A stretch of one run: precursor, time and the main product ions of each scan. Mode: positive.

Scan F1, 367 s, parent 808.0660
# MZ | I(rel)
124.9993 | 877
184.0725 | 10000
185.0750 | 3270
186.0767 | 532
805.0018 | 533

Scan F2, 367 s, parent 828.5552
# MZ | I(rel)
623.5042 | 214
645.4884 | 1578
769.4833 | 2162
828.5559 | 10000

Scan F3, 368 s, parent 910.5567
# MZ | I(rel)
645.4893 | 699
769.4766 | 1329
809.5869 | 988
828.5540 | 8442
910.5532 | 10000

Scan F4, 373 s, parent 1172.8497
# MZ | I(rel)
184.0732 | 1087
621.4863 | 467
745.4802 | 742
746.4766 | 428
758.5732 | 2788
759.5743 | 1467
780.5549 | 4121
781.5593 | 2236
782.5699 | 10000
783.5759 | 2964
804.5507 | 9385
805.5567 | 4724
806.5694 | 771
1172.8485 | 4009

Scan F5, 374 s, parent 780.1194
# MZ | I(rel)
184.0730 | 4402
185.0761 | 531
575.5067 | 839
597.4842 | 3725
721.4820 | 4665
758.5723 | 6396
759.5739 | 10000
760.5785 | 5331

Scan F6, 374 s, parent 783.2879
# MZ | I(rel)
124.9997 | 935
184.0728 | 10000
185.0752 | 3267
781.0786 | 1412

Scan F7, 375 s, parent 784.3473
# MZ | I(rel)
124.9995 | 590
184.0728 | 10000
185.0756 | 4950
186.0774 | 2298
782.0789 | 1004

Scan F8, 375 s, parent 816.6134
# MZ | I(rel)
184.0727 | 1238
758.5726 | 10000
816.6190 | 2549

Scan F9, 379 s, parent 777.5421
# MZ | I(rel)
184.0727 | 153
478.3315 | 799
479.3311 | 66
502.2622 | 62
502.3291 | 1026
521.3010 | 62
575.5027 | 467
636.4863 | 61
636.5640 | 61
637.4396 | 95
649.4217 | 279
649.9265 | 88
664.2669 | 97
737.4575 | 148
758.5779 | 389
759.5695 | 85
759.5903 | 72
777.5447 | 10000

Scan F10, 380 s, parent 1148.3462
# MZ | I(rel)
184.0722 | 474
721.4833 | 729
758.5719 | 7690
759.5748 | 897
780.5540 | 10000
781.5601 | 1109
1148.3438 | 2380

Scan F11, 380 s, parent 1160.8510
# MZ | I(rel)
184.0710 | 951
597.4829 | 540
721.4921 | 695
758.5670 | 7593
759.5518 | 570
759.5849 | 1322
780.5587 | 10000
781.5551 | 3892
782.5824 | 2092
784.5948 | 2056
804.5206 | 654
804.5486 | 1521
804.5726 | 1068
805.5722 | 1335
806.5656 | 2043
806.6000 | 708
808.5957 | 789
1160.8464 | 4583

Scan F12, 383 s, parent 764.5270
# MZ | I(rel)
579.5366 | 6748
623.5059 | 10000
764.5311 | 9697

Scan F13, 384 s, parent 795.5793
# MZ | I(rel)
184.0725 | 1650
623.5041 | 955
747.5001 | 1289
784.5888 | 10000
785.5954 | 1204
795.5765 | 6689

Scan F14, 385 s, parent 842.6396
# MZ | I(rel)
184.0729 | 1223
784.5878 | 10000
842.6323 | 5034

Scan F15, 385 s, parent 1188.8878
# MZ | I(rel)
184.0737 | 834
747.4945 | 428
784.5810 | 10000
785.5863 | 7334
786.5944 | 1801
787.5883 | 503
806.5701 | 3201
807.5723 | 4534
808.5870 | 5210
809.5867 | 2446

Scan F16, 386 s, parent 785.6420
# MZ | I(rel)
86.0968 | 422
124.9993 | 903
184.0726 | 10000
184.9617 | 662
185.0750 | 3981
497.3458 | 449
783.0884 | 2546

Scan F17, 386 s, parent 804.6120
# MZ | I(rel)
184.0712 | 5048
478.3244 | 711
479.3265 | 546
502.3294 | 498
528.3333 | 506
529.3596 | 422
601.5159 | 432
602.5132 | 553
621.4881 | 3567
649.5217 | 2189
676.4346 | 436
717.5467 | 511
745.4838 | 5166
746.5726 | 10000
759.5718 | 748
784.5914 | 7274
785.5901 | 1284
785.6321 | 758

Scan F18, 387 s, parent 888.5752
# MZ | I(rel)
623.5026 | 620
747.5020 | 1348
806.5729 | 8003
888.5764 | 10000

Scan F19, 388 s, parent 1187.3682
# MZ | I(rel)
184.0727 | 480
747.5010 | 618
784.5886 | 7559
785.5937 | 1072
806.5725 | 10000
807.5789 | 1036
1187.3667 | 2581

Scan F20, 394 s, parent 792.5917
# MZ | I(rel)
184.0726 | 2068
651.5384 | 399
734.5719 | 4553
792.5943 | 10000

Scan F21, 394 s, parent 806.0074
# MZ | I(rel)
184.0726 | 10000
601.5255 | 635
623.5031 | 3252
747.4942 | 3857
782.5746 | 402
783.5656 | 422
784.5876 | 8779
785.5752 | 1041
785.6016 | 806
786.6096 | 726
796.6074 | 1339
797.5973 | 1505
798.6171 | 426
803.9867 | 632

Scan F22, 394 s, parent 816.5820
# MZ | I(rel)
184.0716 | 6698
605.5557 | 677
627.5355 | 438
675.5292 | 1746
697.4746 | 523
756.5523 | 2524
758.5729 | 10000
759.5776 | 463
760.5795 | 1973
760.6080 | 584
808.5925 | 673

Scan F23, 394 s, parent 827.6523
# MZ | I(rel)
184.0723 | 1720
463.3293 | 629
769.5933 | 6367
809.6720 | 275
827.6420 | 10000

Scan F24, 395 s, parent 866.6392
# MZ | I(rel)
184.0724 | 831
808.5880 | 10000
866.6433 | 3518

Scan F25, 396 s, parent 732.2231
# MZ | I(rel)
184.0734 | 10000
185.0768 | 1110
591.5256 | 417

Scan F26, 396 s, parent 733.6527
# MZ | I(rel)
184.0726 | 10000
185.0762 | 2379
186.0794 | 840
592.5437 | 663

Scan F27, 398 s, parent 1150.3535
# MZ | I(rel)
184.0721 | 733
734.5753 | 1934
744.5929 | 1055
745.5975 | 841
756.5446 | 1294
757.5703 | 2306
758.5853 | 953
760.5876 | 7915
761.5728 | 1119
761.6046 | 1395
762.5887 | 1030
768.5937 | 734
780.5504 | 725
782.5762 | 7290
783.5711 | 4138
784.5991 | 1279
806.5796 | 1251
1150.3572 | 10000

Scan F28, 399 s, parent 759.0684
# MZ | I(rel)
184.0725 | 10000
185.0753 | 875
734.5718 | 453
756.5492 | 521
757.5608 | 471

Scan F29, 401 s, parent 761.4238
# MZ | I(rel)
86.0968 | 452
124.9992 | 1062
184.0721 | 10000
184.8566 | 681
185.0741 | 3533
497.3441 | 496
759.1661 | 2098

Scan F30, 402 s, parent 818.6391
# MZ | I(rel)
184.0727 | 1243
760.5865 | 10000
818.6294 | 2998

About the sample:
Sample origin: Mus musculus
Run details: time: 16 weeks of age; material: plasma; treatment: control diet; strain: C57BL/6
Project: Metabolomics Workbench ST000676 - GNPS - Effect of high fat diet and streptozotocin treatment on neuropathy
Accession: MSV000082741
